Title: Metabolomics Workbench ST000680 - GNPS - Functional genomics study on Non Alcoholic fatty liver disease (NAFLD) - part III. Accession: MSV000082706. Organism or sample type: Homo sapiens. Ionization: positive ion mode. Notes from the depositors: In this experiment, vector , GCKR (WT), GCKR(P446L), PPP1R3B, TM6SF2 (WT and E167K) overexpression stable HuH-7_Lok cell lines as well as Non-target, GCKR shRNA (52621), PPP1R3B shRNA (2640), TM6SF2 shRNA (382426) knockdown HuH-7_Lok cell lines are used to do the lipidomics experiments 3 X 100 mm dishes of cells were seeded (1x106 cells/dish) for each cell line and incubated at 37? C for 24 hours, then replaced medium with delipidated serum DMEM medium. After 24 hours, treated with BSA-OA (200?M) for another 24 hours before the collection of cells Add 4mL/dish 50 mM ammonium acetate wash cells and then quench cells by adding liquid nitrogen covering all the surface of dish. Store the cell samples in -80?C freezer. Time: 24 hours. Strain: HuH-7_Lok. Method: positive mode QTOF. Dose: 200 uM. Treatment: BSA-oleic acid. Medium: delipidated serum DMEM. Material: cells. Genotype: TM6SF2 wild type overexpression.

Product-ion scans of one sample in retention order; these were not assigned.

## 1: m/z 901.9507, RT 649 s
• [265.2552,2%]
• [339.2846,2%]
• [575.4991,4%]
• [576.5096,5%]
• [577.5153,20%]
• [578.5242,19%]
• [579.5314,5%]
• [601.5162,19%]
• [602.5187,37%]
• [603.5322,100%]
• [604.5347,23%]
• [605.5474,5%]
• [628.5361,6%]
• [629.5494,7%]
• [630.5391,2%]
• [884.7783,11%]
• [885.7785,3%]

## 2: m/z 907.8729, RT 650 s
• [577.5119,3%]
• [578.5186,9%]
• [579.5250,14%]
• [580.5273,11%]
• [581.5358,5%]
• [582.5439,3%]
• [603.5309,7%]
• [604.5366,32%]
• [605.5417,67%]
• [606.5481,92%]
• [607.5547,100%]
• [608.5580,79%]
• [632.5638,7%]
• [633.5715,14%]
• [634.5745,13%]
• [635.5899,2%]
• [890.8099,10%]
• [904.9268,2%]

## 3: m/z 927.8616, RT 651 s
• [271.2438,4%]
• [289.2523,6%]
• [290.2542,4%]
• [339.2859,8%]
• [340.2889,6%]
• [576.5094,4%]
• [577.5106,5%]
• [601.5023,4%]
• [602.5303,4%]
• [603.5273,60%]
• [604.5358,100%]
• [605.5575,4%]
• [627.5326,29%]
• [628.5351,70%]
• [629.5468,14%]
• [630.5575,5%]
• [892.7795,5%]
• [910.7890,30%]

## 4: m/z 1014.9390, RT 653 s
• [88.1134,3%]
• [102.1288,13%]
• [1014.9340,100%]

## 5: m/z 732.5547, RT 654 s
• [147.1175,2%]
• [184.0730,17%]
• [243.2066,1%]
• [287.2752,2%]
• [369.3506,54%]
• [381.3493,3%]
• [383.3647,4%]
• [715.6227,2%]
• [715.6532,2%]
• [730.3344,2%]
• [732.5490,100%]

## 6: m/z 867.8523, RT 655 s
• [565.5135,3%]
• [566.5209,6%]
• [579.5327,55%]
• [580.5358,100%]
• [593.5438,2%]
• [594.5511,5%]

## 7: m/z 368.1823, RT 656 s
• [88.1138,100%]
• [89.1160,50%]
• [102.1268,6%]
• [135.1211,7%]
• [147.1153,10%]
• [161.1380,8%]
• [175.1450,3%]
• [189.1567,3%]
• [215.1779,3%]
• [219.2080,6%]
• [233.2255,6%]
• [259.2468,7%]
• [287.2859,4%]
• [299.2802,7%]
• [323.3131,15%]
• [323.3332,11%]

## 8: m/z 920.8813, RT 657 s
• [591.5327,13%]
• [592.5334,23%]
• [593.5374,31%]
• [595.5544,9%]
• [603.5334,9%]
• [604.5350,31%]
• [605.5377,43%]
• [606.5454,26%]
• [607.5535,27%]
• [618.5452,28%]
• [619.5566,51%]
• [620.5659,91%]
• [621.5701,100%]
• [632.5647,23%]
• [633.5692,29%]
• [646.5778,9%]
• [647.5847,14%]
• [903.8260,12%]

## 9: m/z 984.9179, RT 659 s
• [603.5320,37%]
• [605.5428,15%]
• [606.5516,24%]
• [607.5549,21%]
• [629.5378,10%]
• [632.5638,12%]
• [633.5696,12%]
• [657.5709,15%]
• [659.5922,17%]
• [660.5980,38%]
• [661.6006,44%]
• [682.5841,12%]
• [683.5898,23%]
• [684.5985,29%]
• [685.6078,100%]
• [713.6368,10%]
• [949.8439,12%]
• [967.8563,69%]

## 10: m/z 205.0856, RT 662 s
• [65.0427,4%]
• [78.9572,5%]
• [93.0364,3%]
• [119.9772,6%]
• [121.0282,11%]
• [122.9451,4%]
• [127.9530,4%]
• [128.9582,9%]
• [149.0245,100%]
• [163.9670,10%]
• [169.9654,4%]
• [170.9689,15%]
• [186.9949,10%]
• [187.9929,6%]
• [188.0703,2%]

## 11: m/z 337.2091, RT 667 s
• [59.0641,100%]
• [194.0964,7%]
• [254.1380,6%]
• [278.1901,4%]
• [279.0881,6%]
• [279.1066,4%]
• [295.2075,3%]
• [337.2107,90%]

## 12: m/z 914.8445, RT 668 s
• [289.2527,5%]
• [575.4974,24%]
• [577.5169,8%]
• [591.5645,100%]
• [593.5713,7%]
• [593.5926,6%]
• [599.5021,6%]
• [601.5168,24%]
• [603.5347,53%]
• [615.5503,75%]
• [617.5741,7%]
• [627.5295,16%]
• [629.5505,42%]
• [631.5550,15%]
• [641.5770,9%]
• [643.6018,21%]
• [657.5845,11%]
• [897.8217,23%]

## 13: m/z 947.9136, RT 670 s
• [563.5013,15%]
• [564.5060,20%]
• [592.5362,18%]
• [604.5356,17%]
• [620.5659,17%]
• [632.5608,14%]
• [634.5806,13%]
• [646.5821,18%]
• [647.5950,51%]
• [648.5997,100%]
• [660.5982,25%]
• [661.6064,17%]
• [662.6144,32%]
• [673.6088,15%]
• [674.6127,35%]
• [675.6249,21%]
• [676.6287,49%]
• [688.6299,16%]

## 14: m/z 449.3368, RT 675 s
• [59.0635,64%]
• [88.1154,3%]
• [102.1311,4%]
• [301.1448,2%]
• [368.3437,9%]
• [449.3373,100%]

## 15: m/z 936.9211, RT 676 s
• [549.4836,21%]
• [550.4883,53%]
• [551.4938,43%]
• [578.5197,38%]
• [579.5224,36%]
• [606.5448,34%]
• [607.5547,31%]
• [634.5811,36%]
• [635.5873,59%]
• [636.5977,75%]
• [637.6010,87%]
• [661.6071,16%]
• [662.6124,73%]
• [663.6170,100%]
• [664.6279,34%]
• [665.6329,46%]
• [690.6407,23%]
• [691.6453,38%]

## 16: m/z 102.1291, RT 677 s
• [57.0738,2%]
• [58.0689,9%]
• [60.0477,45%]
• [60.0841,28%]
• [72.0823,2%]
• [74.0985,6%]
• [102.1290,100%]

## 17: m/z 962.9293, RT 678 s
• [550.4866,12%]
• [551.4892,10%]
• [575.5007,14%]
• [576.5040,35%]
• [577.5074,37%]
• [578.5178,24%]
• [579.5211,20%]
• [604.5346,20%]
• [605.5383,20%]
• [660.5896,9%]
• [661.6071,34%]
• [662.6122,87%]
• [663.6166,100%]
• [688.6282,27%]
• [689.6330,47%]
• [690.6456,48%]
• [691.6469,66%]
• [945.8707,12%]

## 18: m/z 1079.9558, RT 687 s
• [59.0620,2%]
• [369.3511,1%]
• [715.6440,1%]
• [780.6618,1%]
• [994.8805,20%]
• [997.8484,1%]
• [1019.8726,4%]
• [1019.9069,4%]
• [1021.8845,3%]
• [1021.9157,2%]
• [1062.9584,2%]
• [1079.9628,100%]

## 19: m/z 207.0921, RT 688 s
• [65.9293,9%]
• [80.9547,16%]
• [165.9645,100%]

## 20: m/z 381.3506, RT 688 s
• [60.0837,4%]
• [102.1286,100%]
• [103.1314,40%]
• [149.0208,2%]
• [299.2719,5%]
• [311.2784,3%]
• [381.3544,20%]

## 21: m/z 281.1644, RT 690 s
• [121.0302,2%]
• [122.0312,4%]
• [123.0338,2%]
• [149.0227,57%]
• [150.0264,72%]
• [151.0282,100%]
• [205.0841,4%]
• [206.0893,6%]
• [207.0909,17%]
• [281.1636,26%]

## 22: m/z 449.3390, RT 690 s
• [59.0627,40%]
• [102.1301,1%]
• [171.1504,2%]
• [367.2450,3%]
• [449.3355,100%]

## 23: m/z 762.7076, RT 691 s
• [135.1216,2%]
• [149.1337,3%]
• [175.1511,2%]
• [184.0718,28%]
• [185.0761,7%]
• [233.2232,3%]
• [259.2500,3%]
• [299.2740,3%]
• [301.2836,6%]
• [369.3509,100%]
• [381.3471,6%]
• [383.3653,24%]
• [577.5294,2%]
• [745.6696,5%]
• [745.6957,2%]
• [762.7172,68%]

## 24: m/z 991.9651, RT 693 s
• [576.5030,8%]
• [577.5080,15%]
• [578.5140,13%]
• [579.5208,11%]
• [580.5215,5%]
• [603.5303,7%]
• [604.5342,29%]
• [605.5385,43%]
• [606.5432,31%]
• [689.6375,12%]
• [690.6435,48%]
• [691.6473,100%]
• [692.6509,91%]
• [717.6597,9%]
• [718.6686,15%]
• [719.6765,16%]
• [720.6791,16%]
• [974.9036,8%]

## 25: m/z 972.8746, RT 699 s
• [649.5893,15%]
• [673.5897,89%]
• [955.8637,2%]
• [972.8726,100%]

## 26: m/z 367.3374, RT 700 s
• [88.1134,100%]
• [89.1164,38%]
• [367.3345,17%]

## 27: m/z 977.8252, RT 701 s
• [563.5021,21%]
• [564.5018,31%]
• [577.5155,41%]
• [578.5221,50%]
• [591.5295,9%]
• [592.5355,16%]
• [676.6315,10%]
• [677.6417,46%]
• [678.6466,100%]
• [689.6425,10%]
• [690.6464,22%]
• [691.6590,9%]
• [692.6614,19%]
• [703.6559,28%]
• [704.6612,74%]
• [706.6765,15%]
• [718.6782,16%]
• [977.8206,15%]

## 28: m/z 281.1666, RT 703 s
• [121.0307,3%]
• [122.0326,3%]
• [123.0316,3%]
• [149.0232,56%]
• [150.0263,74%]
• [151.0283,100%]
• [205.0855,2%]
• [206.0890,6%]
• [207.0901,17%]
• [281.1638,23%]

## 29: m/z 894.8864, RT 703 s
• [551.5037,8%]
• [621.6142,100%]
• [623.5770,2%]
• [649.6432,3%]
• [829.6465,2%]
• [877.8522,8%]

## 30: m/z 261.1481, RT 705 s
• [59.0638,11%]
• [98.9776,100%]
• [99.9818,10%]
• [141.0031,38%]
• [159.0316,43%]
• [201.0701,28%]
• [220.0424,29%]
• [242.9621,31%]
• [242.9797,31%]

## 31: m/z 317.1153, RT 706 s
• [57.0765,2%]
• [102.0885,2%]
• [248.9574,4%]
• [256.9686,12%]
• [261.1055,1%]
• [299.1556,5%]
• [317.1184,100%]

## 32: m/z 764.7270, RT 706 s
• [102.1287,8%]
• [135.1188,2%]
• [147.1124,2%]
• [161.1341,4%]
• [229.1938,3%]
• [243.2090,3%]
• [299.2778,2%]
• [301.2875,7%]
• [367.3336,4%]
• [369.3497,100%]
• [381.3544,17%]
• [382.1455,2%]
• [383.3651,28%]
• [579.5340,7%]
• [623.4869,6%]
• [747.7028,8%]
• [764.7216,63%]

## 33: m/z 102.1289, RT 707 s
• [57.0732,2%]
• [58.0681,10%]
• [60.0478,55%]
• [60.0841,33%]
• [72.0833,2%]
• [74.0993,7%]
• [84.0832,1%]
• [102.1288,100%]

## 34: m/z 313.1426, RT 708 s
• [65.0415,4%]
• [91.0559,60%]
• [95.0854,2%]
• [123.1175,2%]
• [149.0232,100%]
• [182.1035,2%]
• [187.0314,2%]
• [205.0831,23%]
• [239.0729,3%]
• [245.2347,3%]
• [253.0350,3%]
• [253.2068,3%]
• [269.0291,8%]
• [281.2358,4%]
• [295.1851,4%]
• [296.1947,5%]

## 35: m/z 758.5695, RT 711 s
• [125.0012,1%]
• [184.0728,17%]
• [341.0158,1%]
• [756.1199,1%]
• [758.5630,100%]

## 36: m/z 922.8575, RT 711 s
• [367.3358,4%]
• [369.3519,4%]
• [621.5634,7%]
• [623.5730,100%]
• [649.5912,47%]
• [651.5986,2%]
• [922.8511,85%]

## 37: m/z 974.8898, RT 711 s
• [621.5666,3%]
• [623.5718,8%]
• [647.5749,4%]
• [649.5881,45%]
• [651.5928,2%]
• [675.6060,68%]
• [677.6174,2%]
• [701.6569,2%]
• [974.8837,100%]

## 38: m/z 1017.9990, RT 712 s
• [603.5325,42%]
• [604.5363,54%]
• [632.5652,3%]
• [690.6464,4%]
• [691.6570,3%]
• [692.6588,5%]
• [716.6584,3%]
• [717.6735,52%]
• [718.6755,100%]
• [744.6939,4%]
• [746.7043,4%]
• [1000.9317,6%]
• [1014.7022,3%]

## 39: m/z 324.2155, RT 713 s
• [121.0257,4%]
• [149.0244,57%]
• [205.0871,32%]
• [223.1069,20%]
• [247.2303,11%]
• [279.1599,67%]
• [282.1751,6%]
• [307.2606,6%]
• [324.2203,100%]

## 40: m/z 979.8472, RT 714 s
• [552.5145,2%]
• [565.5190,12%]
• [566.5190,17%]
• [579.5356,3%]
• [580.5416,5%]
• [593.5507,4%]
• [594.5427,6%]
• [677.6409,6%]
• [678.6464,15%]
• [680.5486,3%]
• [691.6506,6%]
• [691.6783,5%]
• [692.6608,23%]
• [705.6700,7%]
• [706.6744,27%]
• [720.6965,2%]
• [976.8112,3%]
• [979.8464,100%]

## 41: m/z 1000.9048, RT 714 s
• [621.5566,3%]
• [623.5765,3%]
• [647.5693,1%]
• [648.6287,1%]
• [649.5892,21%]
• [673.5947,1%]
• [675.5776,2%]
• [675.6089,3%]
• [677.6141,2%]
• [701.6199,55%]
• [983.8467,1%]
• [1000.9019,100%]

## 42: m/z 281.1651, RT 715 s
• [121.0279,5%]
• [122.0340,4%]
• [123.0338,3%]
• [149.0227,54%]
• [150.0264,84%]
• [151.0284,100%]
• [205.0856,5%]
• [206.0889,8%]
• [207.0909,17%]
• [281.1657,20%]

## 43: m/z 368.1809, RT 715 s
• [88.1135,100%]
• [89.1163,40%]
• [90.1205,5%]
• [102.1298,3%]
• [147.1142,5%]
• [215.1749,3%]
• [323.3224,5%]
• [368.1858,3%]

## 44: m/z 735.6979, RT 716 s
• [147.1183,1%]
• [161.1308,1%]
• [184.0740,5%]
• [185.0757,2%]
• [243.2098,1%]
• [259.2430,2%]
• [287.2755,2%]
• [301.2824,1%]
• [367.3563,6%]
• [369.3502,26%]
• [447.4153,9%]
• [459.4216,1%]
• [513.4425,1%]
• [527.4796,1%]
• [581.5307,2%]
• [609.5500,2%]
• [609.5807,2%]
• [735.6959,100%]

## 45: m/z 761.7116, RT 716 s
• [184.0711,56%]
• [185.0748,8%]
• [273.2538,3%]
• [367.3410,8%]
• [369.3483,14%]
• [473.4307,4%]
• [761.7177,100%]

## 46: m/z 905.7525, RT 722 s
• [577.5157,1%]
• [578.5202,1%]
• [603.5317,4%]
• [604.5345,7%]
• [605.5387,10%]
• [606.5463,14%]
• [623.4940,1%]
• [631.5602,1%]
• [632.5621,1%]
• [888.8031,1%]
• [905.7645,100%]

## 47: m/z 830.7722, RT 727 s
• [369.3496,100%]
• [561.4757,2%]
• [813.7427,3%]

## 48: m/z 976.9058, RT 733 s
• [367.3364,1%]
• [369.3518,2%]
• [621.5584,9%]
• [623.5721,7%]
• [649.5848,59%]
• [651.6058,8%]
• [675.6047,3%]
• [677.6201,22%]
• [703.6433,3%]
• [976.8973,100%]

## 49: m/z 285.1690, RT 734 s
• [88.1136,2%]
• [100.0405,2%]
• [142.0881,5%]
• [155.0312,23%]
• [165.0029,6%]
• [173.0476,2%]
• [181.0131,9%]
• [184.0923,3%]
• [201.1194,6%]
• [225.0034,2%]
• [225.0558,2%]
• [225.1576,2%]
• [226.9965,40%]
• [229.1022,10%]
• [243.1350,2%]
• [249.1876,2%]
• [267.1965,2%]
• [285.1678,100%]

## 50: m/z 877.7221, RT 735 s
• [576.5040,4%]
• [577.5160,53%]
• [578.5195,100%]
• [603.5291,24%]
• [604.5347,48%]
• [605.5419,3%]
• [606.5493,4%]
• [860.7706,5%]

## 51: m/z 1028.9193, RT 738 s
• [367.3329,1%]
• [369.3490,1%]
• [621.5488,5%]
• [623.5746,17%]
• [647.5685,3%]
• [649.5870,33%]
• [651.6098,4%]
• [673.5914,3%]
• [675.5903,1%]
• [677.6250,2%]
• [701.6197,10%]
• [705.6519,1%]
• [729.6573,5%]
• [755.6586,1%]
• [910.7856,1%]
• [968.7720,1%]
• [1011.8825,1%]
• [1028.9321,100%]

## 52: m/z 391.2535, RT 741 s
• [71.0874,3%]
• [113.1335,2%]
• [149.0235,100%]
• [167.0337,13%]
• [261.1480,3%]
• [279.1584,8%]

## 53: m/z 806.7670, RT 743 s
• [184.0710,3%]
• [367.3411,2%]
• [369.3510,100%]
• [535.4756,3%]
• [623.4946,6%]
• [747.4960,11%]
• [789.7478,7%]
• [806.7668,67%]

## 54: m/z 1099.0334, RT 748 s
• [659.5969,2%]
• [685.6061,1%]
• [687.6230,19%]
• [689.6429,2%]
• [713.6448,2%]
• [715.6531,17%]
• [717.6620,1%]
• [743.6912,2%]
• [771.7141,1%]
• [799.7466,17%]
• [827.7747,1%]
• [1082.0095,2%]
• [1095.5245,1%]
• [1099.0287,100%]
